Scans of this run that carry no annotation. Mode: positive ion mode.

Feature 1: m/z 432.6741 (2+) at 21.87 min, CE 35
strong (>30%): 423.6406
medium (5-30%): 627.1837 220.1361 422.9430 626.1684
weak (<5%): 625.1779 615.2199 616.1902 468.1252 285.1703 232.1653

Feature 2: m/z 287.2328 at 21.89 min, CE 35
strong (>30%): 132.1595 270.1197 241.2430 200.1226 182.2168 86.0083 130.0520 242.2462
medium (5-30%): 228.2652 125.9777 252.0964 201.1169 269.2121 141.0195 183.2297
weak (<5%): 112.0165 133.1285 140.1793

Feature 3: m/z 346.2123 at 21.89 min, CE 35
strong (>30%): 259.1544 231.2173 159.1329 188.2001
medium (5-30%): 241.1320 187.1019 185.1071 132.1353 205.1939 242.1114 130.0194 287.2311
weak (<5%): 300.1834 269.0647 199.2078 195.0982 170.0614 270.2352

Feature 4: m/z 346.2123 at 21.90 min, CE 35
strong (>30%): 260.2675 259.2087 231.0973 232.0930 188.0648 159.0774 160.1357 242.1536
medium (5-30%): 185.0341 189.1231 241.2106 243.1198 186.1261 132.1681 187.1413 205.0791 329.2547 288.2778

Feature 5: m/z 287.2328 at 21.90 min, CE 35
strong (>30%): 270.1352 242.1296
medium (5-30%): 201.1808 252.0090 130.0919 132.1313 141.1578 200.0647 183.2068 148.1607 86.0560 133.0449
weak (<5%): 86.9566 229.2217 182.1828

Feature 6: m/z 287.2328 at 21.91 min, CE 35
strong (>30%): 270.2347 132.0758 200.0732 241.1722 182.1823 86.0064 130.1058 242.1923
medium (5-30%): 228.0969 126.0287 269.0879 252.1213 183.2020 147.9605
weak (<5%): 229.1888 112.1514 210.0817 201.0331

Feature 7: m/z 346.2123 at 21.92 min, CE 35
strong (>30%): 259.1506 231.0831 159.2043 188.1495
medium (5-30%): 185.0629 187.0757 241.1572 205.1221 132.0868 242.1587 130.0208 287.2139 300.2278
weak (<5%): 170.0204 194.9949 270.2288 118.1125 196.2077

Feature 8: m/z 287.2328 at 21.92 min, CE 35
strong (>30%): 270.1044
medium (5-30%): 242.2850 201.1879 252.1745 132.1245 200.0011 130.0868
weak (<5%): 141.1337 229.2133 148.1301 182.0753

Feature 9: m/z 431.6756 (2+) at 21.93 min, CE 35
strong (>30%): 422.6664
medium (5-30%): 625.1656 220.1658 423.4259 387.2009
weak (<5%): 615.2072 616.2474 468.1245 230.0798 229.1096 388.1833 413.2434 414.2544

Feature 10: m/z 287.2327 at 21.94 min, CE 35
strong (>30%): 270.2210 200.1244 132.0304 241.2582 86.1162 182.2000
medium (5-30%): 130.0929 269.2245 228.2236 126.1543 133.0452 201.1433 183.1863 140.0438 240.2259 141.0940
weak (<5%): 112.1381 164.9697

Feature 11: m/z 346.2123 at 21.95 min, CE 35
strong (>30%): 259.1626 231.1053 159.1205 188.1512 241.1328
medium (5-30%): 185.0339 187.1619 205.0431 132.1688 242.1149 130.0855 287.2610 300.1899 269.1341
weak (<5%): 199.1675 170.1427 195.0555 328.2971

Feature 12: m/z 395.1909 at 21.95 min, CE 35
strong (>30%): 146.9600 377.1071 129.0213 385.8254 376.3929
medium (5-30%): 249.0075 358.8654
weak (<5%): 351.3381 231.0576 364.2690 348.2251 309.1548 307.1604

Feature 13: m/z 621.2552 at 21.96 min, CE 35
strong (>30%): 603.2441
medium (5-30%): 559.2680 484.2037
weak (<5%): 577.1916 466.2435

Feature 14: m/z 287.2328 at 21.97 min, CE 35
strong (>30%): 200.0459 132.0491 241.2397 270.1612 86.0656 182.1656 130.0923
medium (5-30%): 228.2039 242.1703 269.3132 201.0695 183.1868 252.2320
weak (<5%): 133.1702 140.0362 112.0495 210.1337 229.2371

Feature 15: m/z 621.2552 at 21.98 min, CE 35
strong (>30%): 603.2289
medium (5-30%): 559.2282 484.2159
weak (<5%): 466.3149

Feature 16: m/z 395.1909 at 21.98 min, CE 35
strong (>30%): 146.9019 377.0380 129.0833
medium (5-30%): 376.4157 386.3154 249.0911
weak (<5%): 359.1583 364.1557 231.2408 348.0956 351.2636 375.6553 358.3153 333.2627

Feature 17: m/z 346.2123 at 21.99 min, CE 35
strong (>30%): 259.1531 231.0880 159.1037 188.1201
medium (5-30%): 241.1110 185.1102 187.0741 242.1949 132.0386 205.1791 287.2798 328.1659 269.0983
weak (<5%): 300.2972 270.1618 337.0337 118.0380 194.9735

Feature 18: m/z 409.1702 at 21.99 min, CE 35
strong (>30%): 391.1924 160.9510 400.2083
medium (5-30%): 373.1798 142.9741 262.1887 280.2929 380.2776 392.1259 395.2326 363.1776 213.1734 341.2967 125.0509 350.9151 349.0859 334.1396 327.7316

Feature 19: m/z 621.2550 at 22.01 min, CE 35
strong (>30%): 603.2188
medium (5-30%): 604.2192 559.3029 560.3592
weak (<5%): 484.2139

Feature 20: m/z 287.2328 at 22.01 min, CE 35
strong (>30%): 200.1599 132.0670 241.2274 86.0319 182.1392 130.0357
medium (5-30%): 228.1681 126.1096 269.2054 210.1168
weak (<5%): 186.1754 97.0002 227.0731

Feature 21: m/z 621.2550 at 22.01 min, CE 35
strong (>30%): 604.1520
medium (5-30%): 560.3483
weak (<5%): 485.2920 559.5052

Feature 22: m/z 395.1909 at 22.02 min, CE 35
strong (>30%): 146.9636 376.9832
medium (5-30%): 129.0869 376.2350 248.9605 231.1427 358.9550 386.2950
weak (<5%): 341.0601 364.1705 347.9356

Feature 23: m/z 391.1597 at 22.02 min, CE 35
strong (>30%): 372.9540 231.0114
medium (5-30%): 148.9829 143.0309 372.3467 354.9865 278.9551 126.9805 382.0143
weak (<5%): 167.0448 251.0619 125.1388 213.1139 161.0727 260.7738 335.2061

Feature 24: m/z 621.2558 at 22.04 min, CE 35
strong (>30%): 603.2344
medium (5-30%): 604.1984 559.2602
weak (<5%): 560.3044 484.2360

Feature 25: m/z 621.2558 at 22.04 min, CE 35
strong (>30%): 604.1979
medium (5-30%): 560.2849
weak (<5%): 485.2066

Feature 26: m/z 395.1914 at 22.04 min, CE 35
strong (>30%): 376.8690 146.9596
medium (5-30%): 129.1451 248.9003 230.9570 359.0609 385.8800
weak (<5%): 340.8638 333.1219

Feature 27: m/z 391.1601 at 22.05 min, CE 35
strong (>30%): 372.8565 231.0165
medium (5-30%): 149.0233 143.1313 354.8859 278.9547 381.9673
weak (<5%): 127.0638 167.0775 125.0900 187.1510 161.0412 213.0189 251.2113 381.1859 363.3237 260.2767

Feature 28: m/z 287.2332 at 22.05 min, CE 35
strong (>30%): 200.1711 132.0460 182.2080
medium (5-30%): 130.1126 228.1663 126.1454 269.2259
weak (<5%): 112.0946 140.1549

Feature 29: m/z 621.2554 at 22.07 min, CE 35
strong (>30%): 603.1910
medium (5-30%): 604.2136 559.2768 560.4138
weak (<5%): 484.1661

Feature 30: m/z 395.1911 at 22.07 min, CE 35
strong (>30%): 376.8265 146.9627
medium (5-30%): 249.0760 231.0026 129.0833 359.0327
weak (<5%): 341.0751 333.0916

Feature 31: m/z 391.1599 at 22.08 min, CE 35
strong (>30%): 373.0599 231.1749
medium (5-30%): 143.1008 372.2724 149.1228 355.0164 278.7671
weak (<5%): 127.0504 251.1013 212.8421 125.1354 167.0424 187.1412 249.0616 382.3668

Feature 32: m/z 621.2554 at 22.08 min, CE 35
strong (>30%): 604.1326
medium (5-30%): 560.3536
weak (<5%): 485.2996 559.4510

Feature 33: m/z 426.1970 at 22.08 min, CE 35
strong (>30%): 390.8830 372.8559
medium (5-30%): 408.7151 390.0793 231.0563
weak (<5%): 354.9637 160.9775 407.8370 143.0260

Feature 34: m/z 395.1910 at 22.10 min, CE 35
strong (>30%): 376.9208 147.0143
medium (5-30%): 248.9019 376.3064 230.9964 129.0259 358.9912 341.0779
weak (<5%): 333.1458 127.1273

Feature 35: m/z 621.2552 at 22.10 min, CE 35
strong (>30%): 603.2479
medium (5-30%): 559.2872
weak (<5%): 484.2417 466.2599

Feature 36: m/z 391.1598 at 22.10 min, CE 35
strong (>30%): 373.1228 143.0389
medium (5-30%): 231.2122 381.8329 149.1182 213.1404 278.8915 369.3049 346.3061 331.3673 124.9817 251.2350 317.2976 332.3308 262.0979 122.1079 359.3382 361.0427

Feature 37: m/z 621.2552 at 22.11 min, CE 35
strong (>30%): 604.2156
medium (5-30%): 560.1915
weak (<5%): 485.2657 484.2738 467.2511

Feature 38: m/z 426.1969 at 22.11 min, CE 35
strong (>30%): 390.8789 373.0184
medium (5-30%): 390.1427 231.0624 372.2435
weak (<5%): 161.0501 355.1435

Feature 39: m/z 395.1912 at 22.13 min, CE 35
strong (>30%): 376.8534 146.9890
medium (5-30%): 248.9396 230.9760 129.1411 359.1291
weak (<5%): 340.8732 333.2190 358.3725

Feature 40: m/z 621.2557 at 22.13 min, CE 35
strong (>30%): 603.1967
medium (5-30%): 559.3320 484.1699
weak (<5%): 466.2260

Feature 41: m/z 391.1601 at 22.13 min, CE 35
strong (>30%): 373.1391 149.0759
medium (5-30%): 349.3248 331.0984 381.7113 142.9608 363.6609 376.7147 187.2213 314.3542 345.0798 362.4366 374.1996 144.9882 326.2826 261.8729 360.6728 274.2061

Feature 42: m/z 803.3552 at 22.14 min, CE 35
strong (>30%): 785.4296 759.5760
medium (5-30%): 777.0568 565.2962 641.3031 736.5262 760.4097 583.2656 772.8745 551.3542 728.7448 684.3149 768.9326 767.2386 413.3740 716.4382 398.4022 328.1544

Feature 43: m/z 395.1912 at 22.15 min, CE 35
strong (>30%): 377.9878 381.2229 376.9897 146.9409
medium (5-30%): 386.6973 148.0834 350.2844 248.8723 232.0162 368.3728 359.3305 129.0624 249.8635 386.0482 379.1667
weak (<5%): 309.0194 230.7693 360.2050

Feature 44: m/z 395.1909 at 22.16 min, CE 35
strong (>30%): 376.9747 147.0023
medium (5-30%): 248.9795 376.3265 129.0955 230.9532 358.9215 341.0496
weak (<5%): 333.0788 358.2228 127.1272 213.0193

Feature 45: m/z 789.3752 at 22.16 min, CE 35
strong (>30%): 771.2521 772.3284
medium (5-30%): 780.4877 745.4736 659.9544 652.2654 707.2474 703.4693 753.3389 571.4227 331.2960 468.1808 746.4064 630.4053 642.4556 762.4161 635.5668 627.2249

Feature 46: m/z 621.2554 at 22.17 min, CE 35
strong (>30%): 603.2050
medium (5-30%): 559.2895 484.1725
weak (<5%): 466.2849

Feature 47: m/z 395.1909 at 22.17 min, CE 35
strong (>30%): 377.0171 147.0265
medium (5-30%): 376.3730 231.0075 378.0844 248.8286 381.2650 129.0941 359.0021
weak (<5%): 341.0775 386.3167 333.1824 350.2680 358.3007 351.1404

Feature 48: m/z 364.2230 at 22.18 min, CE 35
strong (>30%): 146.0802 114.0871
medium (5-30%): 174.0993 173.2168 191.0766 212.0871 192.0479 120.0367 132.1023 349.9643 163.1493 209.2111
weak (<5%): 184.2342 346.1507 318.3089 229.2680 277.1816 305.2570

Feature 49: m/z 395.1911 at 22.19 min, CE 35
strong (>30%): 376.8356 146.9548
medium (5-30%): 248.9062 230.9592 129.1539 358.8933 340.9289
weak (<5%): 333.1588 127.0574

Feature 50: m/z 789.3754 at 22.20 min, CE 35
strong (>30%): 771.2562 772.2766
medium (5-30%): 660.3541 727.2619 728.5531 745.3611 780.3541 767.2263 780.9578 755.2238 779.7319 736.6141 699.3226 651.3963 758.3509 778.3149 597.5995 652.2653

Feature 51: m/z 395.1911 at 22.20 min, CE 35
strong (>30%): 376.9602
medium (5-30%): 146.9583 378.1051 249.0935 386.3109 358.6850 350.1254 231.0721
weak (<5%): 129.1143 381.2404 351.2428 341.2433 326.9284 187.2366

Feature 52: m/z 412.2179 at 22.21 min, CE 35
strong (>30%): 394.7827
medium (5-30%): 377.0799 393.8058
weak (<5%): 376.4146 265.1395 247.2409 402.9532

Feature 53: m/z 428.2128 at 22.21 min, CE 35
strong (>30%): 354.8756 336.9548
weak (<5%): 410.8425 318.9832 410.0633

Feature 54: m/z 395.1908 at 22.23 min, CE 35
strong (>30%): 376.8324
medium (5-30%): 147.0491 230.9713 358.9326 248.9147 129.0485
weak (<5%): 340.9335

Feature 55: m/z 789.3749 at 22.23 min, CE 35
strong (>30%): 771.4568
medium (5-30%): 745.3352 780.2971 541.1877 753.3015 610.1326 767.1754
weak (<5%): 651.3349 565.4355 777.5666 727.4479 412.1057 632.1995 626.3408 757.6270 642.0860 589.2505 683.6672

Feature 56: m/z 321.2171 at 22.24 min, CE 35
strong (>30%): 120.1030 166.1201 234.1263
medium (5-30%): 192.0968 146.0399 216.2581 262.1449 275.3303
weak (<5%): 157.1011 164.1028 102.9765

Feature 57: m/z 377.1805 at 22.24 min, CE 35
strong (>30%): 358.9229 231.0530
medium (5-30%): 340.9465 315.2191 127.0648 340.1863
weak (<5%): 187.1170 237.1619 323.1485 297.2630 255.1922 249.1595 213.0441

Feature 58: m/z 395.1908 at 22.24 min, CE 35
strong (>30%): 376.9865
medium (5-30%): 376.3713 147.0165 230.8904 248.8917 377.9976 359.0121
weak (<5%): 340.8748 333.0650 129.1306 386.1992

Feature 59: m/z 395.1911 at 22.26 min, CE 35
strong (>30%): 376.8727
medium (5-30%): 147.0061 358.9913 231.0691
weak (<5%): 249.0233 340.8433 129.1189

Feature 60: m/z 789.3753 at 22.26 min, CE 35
strong (>30%): 771.2410
medium (5-30%): 745.4052 772.0159 724.4446 660.0518 709.6693 388.3873 627.6939 684.2031 652.1601 444.8276 674.3154 579.2475 608.1963 655.5572 635.8153 505.2629 617.2343

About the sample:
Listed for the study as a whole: Physcomitrium patens, blank sample
Acquired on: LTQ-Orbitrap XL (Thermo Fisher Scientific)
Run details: organism: Physcomitrium patens; strain: Gransden; tissue: gametophore; treatment: 34S treatment
Project: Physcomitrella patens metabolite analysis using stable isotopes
